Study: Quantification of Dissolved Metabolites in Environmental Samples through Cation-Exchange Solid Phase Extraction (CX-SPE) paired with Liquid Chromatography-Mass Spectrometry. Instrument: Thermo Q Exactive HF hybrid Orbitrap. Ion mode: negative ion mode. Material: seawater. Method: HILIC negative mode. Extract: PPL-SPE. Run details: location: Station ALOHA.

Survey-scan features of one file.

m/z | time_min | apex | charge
136.942 | 15.91 | 6.7e4 | -
61.018 | 15.95 | 1.1e5 | -
217.035 | 15.95 | 3.8e4 | -
109.941 | 15.98 | 5.0e4 | -
212.131 | 15.98 | 4.6e4 | -
168.050 | 16.01 | 8.4e4 | -
212.875 | 16.03 | 4.3e4 | -
168.041 | 16.03 | 3.8e4 | -
136.942 | 16.08 | 8.7e4 | -
141.000 | 16.08 | 8.3e4 | -
212.019 | 16.08 | 4.5e4 | -
274.881 | 16.11 | 3.8e4 | -
117.018 | 16.16 | 2.9e5 | -
195.906 | 16.16 | 2.8e5 | 1
114.933 | 16.16 | 1.3e5 | -
99.925 | 16.16 | 1.3e5 | -
212.133 | 16.16 | 4.4e4 | -
141.000 | 16.18 | 7.2e4 | -
273.884 | 16.18 | 6.2e4 | -
135.894 | 16.18 | 3.7e4 | -
136.891 | 16.19 | 1.1e5 | -
61.002 | 16.19 | 1.0e5 | -
192.911 | 16.19 | 9.6e4 | -
161.009 | 16.19 | 6.7e4 | -
139.975 | 16.19 | 3.6e4 | -
61.996 | 16.21 | 2.3e5 | -
74.993 | 16.23 | 2.4e5 | -
118.926 | 16.23 | 9.6e4 | -
196.903 | 16.23 | 7.2e4 | -
272.884 | 16.24 | 2.8e5 | -
212.017 | 16.24 | 4.5e4 | -
117.928 | 16.32 | 2.2e5 | -
143.915 | 16.38 | 5.1e4 | -
227.420 | 16.38 | 3.7e4 | -
82.960 | 16.38 | 3.6e4 | -
212.019 | 16.39 | 5.1e4 | -
151.070 | 16.39 | 3.8e4 | -
141.000 | 16.41 | 9.6e4 | -
360.889 | 16.42 | 4.3e4 | -
61.017 | 16.46 | 2.3e5 | -
61.996 | 16.47 | 2.3e5 | -
108.045 | 16.47 | 4.5e4 | -
267.101 | 16.47 | 4.1e4 | -
144.020 | 16.47 | 3.8e4 | -
61.007 | 16.49 | 4.6e4 | -
115.076 | 16.51 | 1.1e5 | -
180.041 | 16.52 | 4.1e4 | -
254.031 | 16.56 | 7.6e4 | -
171.139 | 16.56 | 6.1e4 | -
258.922 | 16.56 | 5.8e4 | -
182.057 | 16.56 | 3.9e4 | -
119.035 | 16.56 | 3.8e4 | -
129.018 | 16.56 | 3.8e4 | -
298.914 | 16.59 | 4.2e4 | -
192.078 | 16.60 | 3.7e4 | -
140.046 | 16.64 | 9.1e4 | -
125.899 | 16.64 | 6.4e4 | -
232.084 | 16.64 | 4.5e4 | -
206.163 | 16.64 | 4.3e4 | -
108.032 | 16.64 | 4.1e4 | -
206.047 | 16.65 | 5.4e4 | -
61.027 | 16.65 | 3.9e4 | -
133.040 | 16.72 | 1.5e5 | -
214.081 | 16.72 | 1.5e5 | -
101.060 | 16.72 | 1.2e5 | -
272.019 | 16.72 | 3.9e4 | -
199.074 | 16.74 | 5.6e4 | -
61.003 | 16.77 | 1.0e5 | -
136.942 | 16.88 | 7.7e4 | -
61.996 | 16.95 | 2.0e5 | -
94.004 | 17.00 | 9.4e4 | -
125.899 | 17.00 | 6.2e4 | -
320.896 | 17.05 | 5.9e4 | -
61.017 | 17.07 | 1.6e5 | -
113.035 | 17.12 | 1.3e5 | -
68.024 | 17.12 | 3.8e4 | -
187.081 | 17.13 | 4.3e4 | -
74.993 | 17.15 | 2.4e5 | -
227.420 | 17.15 | 4.1e4 | -
212.132 | 17.16 | 5.3e4 | -
267.101 | 17.16 | 4.5e4 | -
108.039 | 17.18 | 1.1e5 | -
312.012 | 17.18 | 4.1e4 | -
222.078 | 17.18 | 3.7e4 | -
61.996 | 17.20 | 2.5e5 | -
212.134 | 17.21 | 3.9e4 | -
136.942 | 17.23 | 9.0e4 | -
283.638 | 17.23 | 5.8e4 | -
212.019 | 17.23 | 5.4e4 | -
220.936 | 17.23 | 4.2e4 | -
61.017 | 17.25 | 2.3e5 | -
117.020 | 17.25 | 1.1e5 | -
181.073 | 17.25 | 5.1e4 | -
206.068 | 17.25 | 4.0e4 | -
211.912 | 17.25 | 4.0e4 | -
174.042 | 17.25 | 3.8e4 | -
61.027 | 17.26 | 5.4e4 | -
272.019 | 17.26 | 4.0e4 | -
61.996 | 17.30 | 2.5e5 | -
120.019 | 17.33 | 1.2e5 | -
151.062 | 17.33 | 8.5e4 | -
220.084 | 17.33 | 6.8e4 | -
187.098 | 17.33 | 5.2e4 | -
181.051 | 17.33 | 4.3e4 | -
201.089 | 17.33 | 4.2e4 | -
231.089 | 17.33 | 4.2e4 | -
180.041 | 17.33 | 4.1e4 | -
134.054 | 17.33 | 4.1e4 | -
131.061 | 17.33 | 4.1e4 | -
252.101 | 17.33 | 4.0e4 | -
146.046 | 17.33 | 4.0e4 | -
99.008 | 17.33 | 3.7e4 | -
215.057 | 17.33 | 3.7e4 | -
101.060 | 17.35 | 1.1e5 | -
141.000 | 17.35 | 9.6e4 | -
136.942 | 17.35 | 4.7e4 | -
61.009 | 17.36 | 4.5e4 | -
61.002 | 17.41 | 1.4e5 | -
227.422 | 17.41 | 3.7e4 | -
209.009 | 17.43 | 1.3e5 | -
61.017 | 17.46 | 1.8e5 | -
206.068 | 17.46 | 4.5e4 | -
94.040 | 17.48 | 6.0e4 | -
211.912 | 17.48 | 4.2e4 | -
61.010 | 17.51 | 3.8e4 | -
198.954 | 17.53 | 9.0e4 | -
61.027 | 17.54 | 6.0e4 | -
136.942 | 17.56 | 4.1e4 | -
212.017 | 17.63 | 4.3e4 | -
127.014 | 17.63 | 4.0e4 | -
116.934 | 17.64 | 5.3e4 | -
212.134 | 17.69 | 4.6e4 | -
119.048 | 17.72 | 4.0e4 | -
112.051 | 17.74 | 3.9e4 | -
61.017 | 17.76 | 2.0e5 | -
61.027 | 17.76 | 6.0e4 | -
157.011 | 17.76 | 5.5e4 | -
124.059 | 17.76 | 3.6e4 | -
133.040 | 17.77 | 1.8e5 | 1
255.100 | 17.77 | 8.0e4 | -
121.059 | 17.77 | 5.6e4 | -
163.051 | 17.77 | 3.8e4 | -
82.048 | 17.77 | 3.6e4 | -
110.939 | 17.82 | 6.2e4 | -
136.942 | 17.84 | 4.2e4 | -
61.115 | 17.87 | 1.9e5 | -
237.090 | 17.87 | 8.3e4 | -
129.045 | 17.87 | 4.4e4 | -
212.016 | 17.87 | 4.3e4 | -
136.941 | 17.90 | 3.9e4 | -
74.993 | 17.92 | 2.5e5 | -
115.039 | 17.92 | 8.4e4 | -
228.051 | 17.92 | 4.3e4 | -
117.020 | 17.99 | 7.9e4 | -
125.899 | 17.99 | 6.5e4 | -
96.987 | 17.99 | 4.0e4 | -
214.082 | 18.02 | 1.6e5 | -
136.942 | 18.07 | 4.9e4 | -
143.071 | 18.07 | 3.9e4 | -
61.002 | 18.09 | 8.8e4 | -
114.935 | 18.10 | 9.0e4 | -
61.004 | 18.12 | 4.2e4 | -
125.899 | 18.14 | 6.8e4 | -
61.017 | 18.20 | 2.0e5 | -
212.019 | 18.23 | 5.0e4 | -
156.056 | 18.27 | 1.1e5 | -
155.036 | 18.27 | 7.5e4 | -
68.024 | 18.27 | 4.5e4 | -
93.019 | 18.27 | 4.3e4 | -
269.116 | 18.27 | 4.2e4 | -
142.040 | 18.28 | 1.2e5 | -
239.105 | 18.28 | 6.6e4 | -
212.132 | 18.28 | 5.2e4 | -
257.116 | 18.28 | 4.5e4 | -
186.067 | 18.28 | 3.9e4 | -
119.048 | 18.28 | 3.7e4 | -
114.935 | 18.30 | 1.0e5 | -
131.043 | 18.30 | 5.9e4 | -
187.073 | 18.30 | 4.3e4 | -
83.032 | 18.30 | 4.0e4 | -
148.113 | 18.30 | 3.7e4 | -
61.001 | 18.32 | 1.4e5 | -
61.036 | 18.32 | 5.5e4 | -
212.016 | 18.32 | 5.4e4 | -
61.004 | 18.32 | 4.7e4 | -
242.105 | 18.33 | 7.0e4 | -
188.094 | 18.33 | 6.2e4 | -
197.083 | 18.33 | 4.7e4 | -
231.089 | 18.33 | 4.5e4 | -
251.106 | 18.33 | 4.4e4 | -
179.093 | 18.33 | 4.4e4 | -
117.928 | 18.33 | 4.1e4 | -
92.013 | 18.33 | 4.1e4 | -
113.023 | 18.33 | 4.0e4 | -
164.057 | 18.33 | 3.9e4 | -
227.418 | 18.33 | 3.8e4 | -
121.003 | 18.33 | 3.6e4 | -
96.987 | 18.35 | 3.7e4 | -
117.020 | 18.37 | 1.0e5 | -
212.019 | 18.37 | 4.6e4 | -
